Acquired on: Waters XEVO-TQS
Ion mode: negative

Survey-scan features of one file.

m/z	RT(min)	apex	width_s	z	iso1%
89.046	5.14	1.4e6	42	-	-
284.118	5.14	1.4e6	34	-	-
136.808	5.14	1.3e6	16	-	-
95.192	5.14	1.2e6	16	-	-
216.642	5.18	6.9e6	79	-	-
216.578	5.18	5.5e6	111	-	-
200.573	5.18	4.6e6	50	-	-
254.734	5.18	3.8e6	21	-	-
201.342	5.18	2.9e6	24	-	-
298.970	5.18	2.1e6	26	-	-
150.573	5.18	2.1e6	40	-	-
150.509	5.18	2.0e6	53	-	-
498.503	5.18	1.8e6	21	-	-
158.768	5.18	1.7e6	26	-	-
116.640	5.18	1.6e6	18	-	-
88.982	5.18	1.3e6	58	-	-
196.860	5.18	1.2e6	42	-	-
179.831	5.18	1.1e6	53	-	-
196.796	5.18	1.1e6	37	-	-
478.147	5.23	2.5e6	34	-	-
478.339	5.23	2.5e6	63	-	-
216.386	5.23	2.5e6	40	-	-
150.701	5.23	2.4e6	47	-	-
498.823	5.23	1.8e6	24	-	-
158.832	5.23	1.7e6	40	-	-
150.445	5.23	1.7e6	24	-	-
175.029	5.23	1.4e6	16	-	-
498.567	5.23	1.4e6	29	-	-
252.685	5.23	1.4e6	21	-	-
478.915	5.23	1.4e6	26	-	-
123.939	5.23	1.1e6	21	-	-
201.726	5.23	1.0e6	16	-	-
200.701	5.27	3.7e6	55	-	-
217.347	5.27	3.6e6	18	-	-
450.302	5.27	3.3e6	74	-	-
478.019	5.27	3.3e6	50	-	-
217.411	5.27	2.7e6	16	-	-
451.390	5.27	1.6e6	18	-	-
218.115	5.27	1.6e6	16	-	-
256.014	5.27	1.4e6	16	-	-
202.174	5.27	1.2e6	24	-	-
255.950	5.27	1.1e6	26	-	-
283.734	5.27	1.1e6	13	-	-
217.219	5.31	7.0e6	71	-	-
216.514	5.31	4.9e6	74	-	-
478.659	5.31	2.6e6	21	-	-
151.277	5.31	2.2e6	42	-	-
217.923	5.31	1.7e6	21	-	-
201.854	5.31	1.7e6	61	-	-
201.406	5.31	1.6e6	53	-	-
116.448	5.31	1.2e6	24	-	-
281.237	5.31	1.2e6	18	-	-
137.192	5.31	1.1e6	16	-	-
283.798	5.31	1.1e6	21	-	-
252.749	5.31	1.1e6	61	-	-
216.450	5.36	4.0e6	55	-	-
151.021	5.36	3.2e6	58	-	-
449.981	5.36	3.1e6	21	-	-
449.917	5.36	3.0e6	16	-	-
450.686	5.36	1.3e6	24	-	-
217.475	5.36	1.1e6	24	-	-
498.311	5.36	1.1e6	29	-	-
479.427	5.36	8.9e5	21	-	-
217.283	5.40	4.8e6	71	-	-
200.765	5.40	4.4e6	34	-	-
201.022	5.40	4.1e6	63	-	-
252.941	5.40	1.7e6	53	-	-
450.814	5.40	1.5e6	90	-	-
340.965	5.40	1.5e6	37	-	-
398.771	5.40	1.4e6	29	-	-
266.769	5.40	1.4e6	18	-	-
159.088	5.40	1.3e6	34	-	-
254.542	5.40	1.2e6	26	-	-
479.107	5.40	1.1e6	18	-	-
202.878	5.40	1.1e6	53	-	-
256.462	5.40	1.1e6	16	-	-
217.603	5.40	9.9e5	16	-	-
156.911	5.40	9.3e5	16	-	-
284.310	5.40	9.1e5	21	-	-
151.405	5.40	8.5e5	26	-	-
217.091	5.45	8.9e6	58	-	-
254.862	5.45	4.1e6	74	-	-
450.109	5.45	2.6e6	84	-	-
478.595	5.45	2.5e6	32	-	-
178.422	5.45	2.1e6	18	-	-
451.198	5.45	2.0e6	63	-	-
179.703	5.45	1.6e6	34	-	-
179.959	5.45	1.5e6	42	-	-
179.895	5.45	1.5e6	58	-	-
179.575	5.45	1.4e6	26	-	-
179.639	5.45	1.2e6	13	-	-
174.453	5.45	1.1e6	21	-	-
180.279	5.45	1.1e6	13	-	-
398.899	5.45	1.0e6	21	-	-
114.400	5.45	9.6e5	24	-	-
282.774	5.49	3.3e6	69	-	-
478.211	5.49	3.0e6	53	-	-
477.763	5.49	2.8e6	26	-	-
172.468	5.49	1.7e6	11	-	-
450.878	5.49	1.6e6	26	-	-
341.221	5.49	1.3e6	24	-	-
158.639	5.49	1.3e6	18	-	-
126.052	5.49	1.2e6	24	-	-
135.719	5.49	1.0e6	34	-	-
180.215	5.49	1.0e6	47	-	-
124.131	5.49	7.9e5	34	-	-
201.150	5.53	4.4e6	53	-	-
255.374	5.53	3.7e6	76	-	-
201.278	5.53	3.6e6	82	-	-
151.341	5.53	2.2e6	26	-	-
125.988	5.53	1.7e6	13	-	-
172.660	5.53	1.7e6	16	-	-
187.129	5.53	1.6e6	18	-	-
136.104	5.53	1.5e6	55	-	-
340.645	5.53	1.5e6	32	-	-
88.918	5.53	1.4e6	13	-	-
499.015	5.53	1.2e6	32	-	-
264.977	5.53	9.0e5	21	-	-
197.180	5.53	8.1e5	26	-	-
164.401	5.58	5.0e6	11	-	-
254.926	5.58	5.0e6	76	-	-
146.795	5.58	3.4e6	16	-	-
166.066	5.58	2.6e6	11	-	-
478.531	5.58	2.3e6	32	-	-
253.261	5.58	2.0e6	21	-	-
146.667	5.58	1.6e6	26	-	-
478.979	5.58	1.5e6	21	-	-
127.652	5.58	1.5e6	13	-	-
59.914	5.58	9.4e5	32	-	-
164.529	5.62	8.8e6	55	-	-
120.866	5.62	6.8e6	45	-	-
146.475	5.62	2.8e6	13	-	-
166.002	5.62	2.7e6	11	-	-
147.051	5.62	2.6e6	47	-	-
166.130	5.62	2.6e6	11	-	-
283.606	5.62	2.4e6	13	-	-
166.258	5.62	1.5e6	11	-	-
477.635	5.62	1.1e6	32	-	-
197.116	5.62	9.1e5	21	-	-
245.003	5.67	9.0e6	11	-	-
244.939	5.67	8.4e6	13	-	-
244.875	5.67	8.2e6	13	-	-
244.683	5.67	8.2e6	13	-	-
120.994	5.67	8.1e6	37	-	-
121.058	5.67	7.9e6	16	-	-
245.131	5.67	7.8e6	13	-	-
245.259	5.67	7.5e6	13	-	-
121.122	5.67	7.1e6	40	-	-
245.195	5.67	7.1e6	13	-	-
244.811	5.67	6.9e6	11	-	-
121.186	5.67	6.8e6	18	-	-
120.930	5.67	6.4e6	24	-	-
244.619	5.67	6.3e6	13	-	-
245.067	5.67	6.1e6	13	-	-
120.802	5.67	6.1e6	24	-	-
120.738	5.67	5.0e6	40	-	-
120.610	5.67	5.0e6	18	-	-
245.323	5.67	4.9e6	11	-	-
121.250	5.67	4.7e6	42	-	-
244.491	5.67	3.9e6	13	-	-
120.546	5.67	3.2e6	26	-	-
245.387	5.67	3.1e6	13	-	-
62.283	5.67	2.9e6	76	-	-
121.378	5.67	2.6e6	21	-	-
283.414	5.67	2.6e6	84	-	-
180.023	5.67	1.8e6	76	-	-
165.810	5.67	1.8e6	37	-	-
165.746	5.67	1.6e6	66	-	-
203.006	5.67	1.6e6	50	-	-
283.670	5.67	1.5e6	26	-	-
340.581	5.67	1.4e6	21	-	-
89.174	5.67	1.3e6	42	-	-
123.875	5.67	1.3e6	24	-	-
478.787	5.67	1.2e6	40	-	-
122.082	5.67	1.1e6	37	-	-
136.552	5.67	1.0e6	34	-	-
127.781	5.67	9.1e5	26	-	-
201.662	5.67	8.7e5	55	-	-
165.298	5.71	8.3e6	50	-	-
244.747	5.71	7.1e6	13	-	-
244.555	5.71	4.8e6	13	-	-
165.426	5.71	2.8e6	45	-	-
283.542	5.71	2.6e6	29	-	-
244.427	5.71	2.6e6	13	-	-
450.430	5.71	2.5e6	74	-	-
449.725	5.71	2.4e6	100	-	-
245.515	5.71	1.8e6	11	-	-
450.942	5.71	1.7e6	11	-	-
118.561	5.71	1.6e6	18	-	-
284.374	5.71	1.6e6	40	-	-
202.686	5.71	1.5e6	26	-	-
187.065	5.71	1.5e6	26	-	-
284.438	5.71	1.4e6	21	-	-
451.070	5.71	1.3e6	69	-	-
255.822	5.71	1.2e6	21	-	-
135.847	5.71	1.2e6	42	-	-
174.965	5.71	1.2e6	55	-	-
498.631	5.71	9.9e5	40	-	-
125.860	5.71	8.7e5	21	-	-
255.502	5.75	3.3e6	34	-	-
201.982	5.75	1.6e6	18	-	-
187.193	5.75	1.5e6	24	-	-
194.619	5.75	1.1e6	29	-	-
175.093	5.75	1.1e6	24	-	-
187.001	5.75	1.1e6	13	-	-
186.681	5.75	1.1e6	29	-	-
255.630	5.75	1.0e6	26	-	-
164.465	5.80	8.4e6	55	-	-
61.899	5.80	6.0e6	87	-	-
254.798	5.80	3.9e6	47	-	-
165.874	5.80	2.4e6	58	-	-
255.886	5.80	2.1e6	24	-	-
477.699	5.80	1.8e6	16	-	-
253.326	5.80	1.5e6	24	-	-
450.686	5.80	1.5e6	26	-	-
165.682	5.80	1.3e6	18	-	-
196.732	5.80	1.1e6	18	-	-
451.454	5.80	9.7e5	11	-	-
61.963	5.84	7.0e6	108	-	-
62.027	5.84	6.9e6	32	-	-
137.000	5.84	2.4e6	16	-	-
137.192	5.84	2.3e6	21	-	-
477.827	5.84	2.0e6	63	-	-
174.773	5.84	1.9e6	37	-	-
136.936	5.84	1.8e6	84	-	-
166.194	5.84	1.6e6	55	-	-
159.024	5.84	1.6e6	26	-	-
201.918	5.84	1.5e6	55	-	-
165.490	5.84	1.5e6	53	-	-
479.171	5.84	1.5e6	29	-	-
451.582	5.84	1.3e6	16	-	-
194.684	5.84	1.2e6	18	-	-
479.427	5.84	8.0e5	26	-	-
61.771	5.89	5.7e6	63	-	-
449.789	5.89	2.8e6	69	-	-
283.478	5.89	2.6e6	95	-	-
146.987	5.89	2.0e6	21	-	-
165.618	5.89	1.9e6	16	-	-
180.087	5.89	1.4e6	55	-	-
498.951	5.89	1.3e6	13	-	-
179.639	5.89	1.2e6	18	-	-
122.211	5.89	9.5e5	13	-	-
273.043	5.89	9.4e5	21	-	-
158.575	5.89	9.2e5	16	-	-
201.726	5.89	8.3e5	16	-	-
208.768	5.89	8.0e5	26	-	-
165.362	5.93	5.3e6	47	-	-
232.775	5.93	2.8e6	16	-	-
146.859	5.93	2.6e6	29	-	-
211.521	5.93	2.1e6	11	-	-
174.837	5.93	1.4e6	29	-	-
211.137	5.97	9.3e6	11	-	-
210.817	5.97	8.6e6	13	-	-
210.753	5.97	7.3e6	13	-	-
211.201	5.97	6.5e6	8	-	-
210.689	5.97	6.3e6	13	-	-
233.224	5.97	3.0e6	11	-	-
211.585	5.97	2.1e6	24	-	-
237.129	5.97	1.7e6	16	-	-
233.096	5.97	1.6e6	37	-	-
196.924	5.97	1.5e6	21	-	-
135.079	5.97	1.4e6	24	-	-
134.759	5.97	1.0e6	26	-	-
61.707	6.02	5.8e6	90	-	-
121.314	6.02	3.4e6	50	-	-
178.486	6.02	2.8e6	29	-	-
449.661	6.02	2.7e6	18	-	-
120.482	6.02	2.5e6	18	-	-
477.955	6.02	2.4e6	37	-	-
498.823	6.02	2.3e6	16	-	-
498.695	6.02	2.0e6	24	-	-
173.300	6.02	1.7e6	24	-	-
451.006	6.02	1.3e6	47	-	-
197.052	6.02	1.2e6	16	-	-
158.896	6.02	1.1e6	18	-	-
186.937	6.02	8.4e5	47	-	-
120.674	6.06	5.0e6	42	-	-
117.217	6.06	2.6e6	18	-	-
232.711	6.06	1.7e6	18	-	-
264.913	6.06	1.3e6	40	-	-
154.734	6.06	1.3e6	34	-	-
340.453	6.06	1.1e6	16	-	-
114.400	6.06	9.1e5	18	-	-
135.015	6.06	8.6e5	21	-	-
255.182	6.11	5.6e6	82	-	-
255.246	6.11	4.3e6	53	-	-
340.901	6.11	3.1e6	8	-	-
341.221	6.11	3.0e6	18	-	-
134.823	6.11	2.3e6	26	-	-
340.581	6.11	2.3e6	11	-	-
174.901	6.11	1.5e6	69	-	-
232.519	6.11	1.2e6	16	-	-
202.814	6.11	1.0e6	26	-	-
194.555	6.11	9.9e5	18	-	-
265.105	6.11	9.7e5	34	-	-
398.963	6.11	9.3e5	29	-	-
340.965	6.15	3.8e6	11	-	-
341.093	6.15	3.8e6	16	-	-
341.157	6.15	3.7e6	11	-	-
340.773	6.15	3.7e6	11	-	-
340.837	6.15	3.3e6	11	-	-
478.275	6.15	2.8e6	29	-	-
173.172	6.15	2.5e6	13	-	-
341.285	6.15	2.4e6	26	-	-
232.647	6.15	2.4e6	45	-	-
340.517	6.15	2.0e6	16	-	-
175.157	6.15	1.9e6	24	-	-
118.817	6.15	1.2e6	37	-	-
244.683	6.19	8.6e6	8	-	-
172.660	6.19	2.8e6	24	-	-
478.083	6.19	2.1e6	66	-	-
201.918	6.19	2.1e6	13	-	-
264.977	6.19	2.1e6	13	-	-
255.950	6.19	1.3e6	53	-	-
236.873	6.19	1.2e6	26	-	-
191.739	6.24	4.0e6	24	-	-
341.477	6.24	1.2e6	26	-	-
151.341	6.24	8.8e5	13	-	-
191.867	6.28	6.1e6	13	-	-
191.995	6.28	6.0e6	13	-	-
192.123	6.28	6.0e6	13	-	-
192.059	6.28	5.5e6	13	-	-
191.803	6.28	5.1e6	16	-	-
191.931	6.28	4.9e6	13	-	-
192.251	6.28	4.6e6	24	-	-
192.187	6.28	4.5e6	13	-	-
191.675	6.28	4.3e6	13	-	-
191.546	6.28	3.9e6	13	-	-
192.379	6.28	3.6e6	16	-	-
192.315	6.28	3.4e6	13	-	-
191.610	6.28	3.3e6	13	-	-
403.892	6.28	2.2e6	18	-	-
450.750	6.28	1.7e6	21	-	-
398.899	6.28	1.6e6	29	-	-
154.606	6.28	1.5e6	29	-	-
62.219	6.32	4.9e6	47	-	-
255.118	6.32	4.6e6	55	-	-
254.670	6.32	3.0e6	82	-	-
147.244	6.32	1.8e6	29	-	-
117.281	6.32	1.4e6	42	-	-
174.773	6.32	1.2e6	40	-	-
174.709	6.32	1.1e6	26	-	-
196.796	6.32	9.9e5	32	-	-
253.261	6.32	7.1e5	16	-	-
478.787	6.37	1.2e6	29	-	-
165.682	6.37	1.0e6	26	-	-
498.759	6.37	7.8e5	18	-	-
62.091	6.41	6.3e6	142	-	-
62.155	6.41	5.7e6	140	-	-
127.717	6.41	1.8e6	16	-	-
128.101	6.41	1.7e6	29	-	-
498.887	6.41	1.2e6	53	-	-
479.363	6.41	1.1e6	18	-	-
203.134	6.41	1.1e6	32	-	-
479.555	6.41	9.8e5	16	-	-
61.835	6.46	7.3e6	105	-	-
61.643	6.46	5.6e6	63	-	-
61.451	6.46	2.8e6	32	-	-
146.859	6.46	2.2e6	32	-	-
172.468	6.46	1.5e6	32	-	-
194.555	6.46	1.3e6	29	-	-
135.847	6.46	1.3e6	16	-	-
147.179	6.46	1.2e6	34	-	-
254.990	6.50	4.6e6	108	-	-
61.579	6.50	4.3e6	137	-	-
61.515	6.50	3.9e6	108	-	-
211.393	6.50	1.6e6	16	-	-
180.151	6.50	1.4e6	16	-	-
196.604	6.50	1.2e6	63	-	-
281.109	6.50	1.0e6	18	-	-
265.041	6.50	9.1e5	16	-	-
253.005	6.54	2.0e6	71	-	-
116.576	6.54	1.5e6	87	-	-
233.031	6.54	1.5e6	16	-	-
340.709	6.54	1.3e6	26	-	-
478.723	6.54	1.1e6	40	-	-
155.182	6.54	9.8e5	29	-	-
197.116	6.54	9.8e5	45	-	-
127.781	6.54	9.1e5	16	-	-
255.054	6.59	3.9e6	124	-	-
136.744	6.59	1.7e6	21	-	-
195.004	6.59	1.7e6	76	-	-
136.040	6.59	1.4e6	26	-	-
136.872	6.63	1.7e6	98	-	-
200.445	6.63	1.6e6	32	-	-
141.353	6.63	1.4e6	50	-	-
146.603	6.63	1.4e6	18	-	-
175.221	6.63	1.4e6	16	-	-
174.645	6.63	1.3e6	37	-	-
168.627	6.63	7.8e5	21	-	-
174.965	6.68	1.6e6	18	-	-
136.104	6.68	1.4e6	21	-	-
172.404	6.68	1.2e6	21	-	-
479.043	6.68	7.8e5	11	-	-
173.044	6.72	2.5e6	13	-	-
264.849	6.72	1.8e6	21	-	-
154.862	6.72	1.8e6	37	-	-
173.236	6.72	1.5e6	66	-	-
174.837	6.72	1.5e6	18	-	-
154.926	6.72	1.5e6	34	-	-
